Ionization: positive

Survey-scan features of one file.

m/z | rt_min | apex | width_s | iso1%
839.437 | 17.48 | 5.4e1 | 4 | -
598.601 | 17.48 | 5.0e1 | 5 | -
763.504 | 17.48 | 4.6e1 | 7 | -
934.494 | 17.48 | 4.5e1 | 3 | -
692.681 | 17.48 | 4.1e1 | 5 | -
747.415 | 17.48 | 4.1e1 | 3 | -
525.507 | 17.48 | 3.6e1 | 6 | -
555.558 | 17.48 | 3.6e1 | 7 | -
730.713 | 17.48 | 2.8e1 | 4 | -
881.458 | 17.48 | 2.3e1 | 3 | -
759.383 | 17.49 | 4.7e1 | 3 | -
532.468 | 17.49 | 4.4e1 | 11 | -
703.684 | 17.49 | 2.8e1 | 5 | -
701.668 | 17.49 | 2.2e1 | 3 | -
537.501 | 17.50 | 4.9e1 | 3 | -
518.456 | 17.50 | 3.5e1 | 7 | -
736.713 | 17.50 | 2.0e1 | 4 | -
676.646 | 17.50 | 6.4e1 | 5 | -
508.481 | 17.50 | 4.0e1 | 5 | -
710.639 | 17.50 | 2.9e1 | 4 | -
573.496 | 17.50 | 2.6e1 | 5 | -
341.260 | 17.50 | 1.7e1 | 7 | -
517.439 | 17.50 | 1.6e1 | 4 | -
713.656 | 17.50 | 1.5e1 | 5 | -
678.663 | 17.51 | 5.4e1 | 5 | -
652.663 | 17.51 | 4.9e1 | 7 | -
628.569 | 17.51 | 4.9e1 | 5 | -
496.470 | 17.51 | 4.5e1 | 5 | -
702.678 | 17.51 | 4.1e1 | 6 | -
939.587 | 17.51 | 3.1e1 | 5 | -
466.421 | 17.51 | 2.5e1 | 3 | -
715.681 | 17.51 | 2.2e1 | 7 | -
599.519 | 17.51 | 1.9e1 | 7 | -
672.636 | 17.52 | 5.9e1 | 4 | -
611.618 | 17.52 | 5.2e1 | 8 | -
520.482 | 17.52 | 5.1e1 | 6 | -
605.571 | 17.52 | 5.0e1 | 5 | -
589.544 | 17.52 | 4.3e1 | 4 | -
535.485 | 17.52 | 3.5e1 | 7 | -
546.483 | 17.53 | 5.4e1 | 8 | -
413.269 | 17.53 | 5.3e1 | 9 | -
642.586 | 17.53 | 5.0e1 | 5 | -
718.692 | 17.53 | 3.9e1 | 4 | -
687.652 | 17.53 | 3.0e1 | 5 | -
751.498 | 17.53 | 1.7e1 | 5 | -
591.549 | 17.54 | 5.6e1 | 8 | -
656.591 | 17.54 | 4.9e1 | 4 | -
551.523 | 17.54 | 4.7e1 | 5 | -
663.643 | 17.54 | 4.5e1 | 11 | -
563.535 | 17.54 | 4.4e1 | 7 | -
557.452 | 17.54 | 3.9e1 | 5 | -
482.461 | 17.54 | 3.5e1 | 7 | -
612.640 | 17.54 | 3.4e1 | 3 | -
533.465 | 17.54 | 3.2e1 | 8 | -
961.546 | 17.54 | 2.7e1 | 6 | -
621.601 | 17.55 | 6.4e1 | 13 | -
607.589 | 17.55 | 5.9e1 | 8 | -
666.665 | 17.55 | 5.4e1 | 3 | -
510.489 | 17.55 | 5.3e1 | 3 | -
690.671 | 17.55 | 5.0e1 | 6 | -
597.608 | 17.55 | 4.9e1 | 5 | -
600.546 | 17.55 | 4.4e1 | 6 | -
506.465 | 17.55 | 4.2e1 | 7 | -
626.653 | 17.55 | 3.6e1 | 6 | -
689.659 | 17.55 | 3.5e1 | 7 | -
587.517 | 17.55 | 2.9e1 | 3 | -
647.604 | 17.55 | 6.2e1 | 6 | -
522.487 | 17.55 | 6.2e1 | 20 | -
635.621 | 17.55 | 6.0e1 | 6 | -
534.499 | 17.55 | 5.6e1 | 5 | -
640.557 | 17.55 | 4.2e1 | 6 | -
625.626 | 17.55 | 3.7e1 | 5 | -
659.613 | 17.55 | 3.6e1 | 5 | -
443.318 | 17.55 | 2.6e1 | 5 | -
480.444 | 17.55 | 2.2e1 | 4 | -
393.288 | 17.55 | 2.1e1 | 6 | -
504.433 | 17.55 | 2.1e1 | 5 | -
740.675 | 17.55 | 1.7e1 | 10 | -
603.549 | 17.56 | 4.7e1 | 9 | -
558.483 | 17.56 | 4.5e1 | 10 | -
518.464 | 17.56 | 3.1e1 | 5 | -
429.324 | 17.56 | 1.4e1 | 6 | -
553.538 | 17.57 | 5.6e1 | 5 | -
496.474 | 17.57 | 4.2e1 | 5 | -
539.523 | 17.57 | 3.4e1 | 5 | -
528.539 | 17.57 | 3.3e1 | 7 | -
643.599 | 17.57 | 3.2e1 | 5 | -
730.709 | 17.57 | 3.1e1 | 5 | -
425.358 | 17.57 | 2.3e1 | 6 | -
710.655 | 17.57 | 2.3e1 | 6 | -
722.693 | 17.57 | 1.9e1 | 4 | -
326.873 | 17.57 | 1.6e1 | 7 | -
672.627 | 17.58 | 5.5e1 | 7 | -
521.470 | 17.58 | 2.6e1 | 5 | -
186.144 | 17.58 | 2.2e1 | 7 | -
102.090 | 17.58 | 1.6e1 | 5 | -
527.531 | 17.59 | 2.4e1 | 4 | -
447.891 | 17.59 | 2.3e1 | 4 | -
107.967 | 17.59 | 1.7e1 | 8 | -
509.471 | 17.60 | 2.3e1 | 3 | -
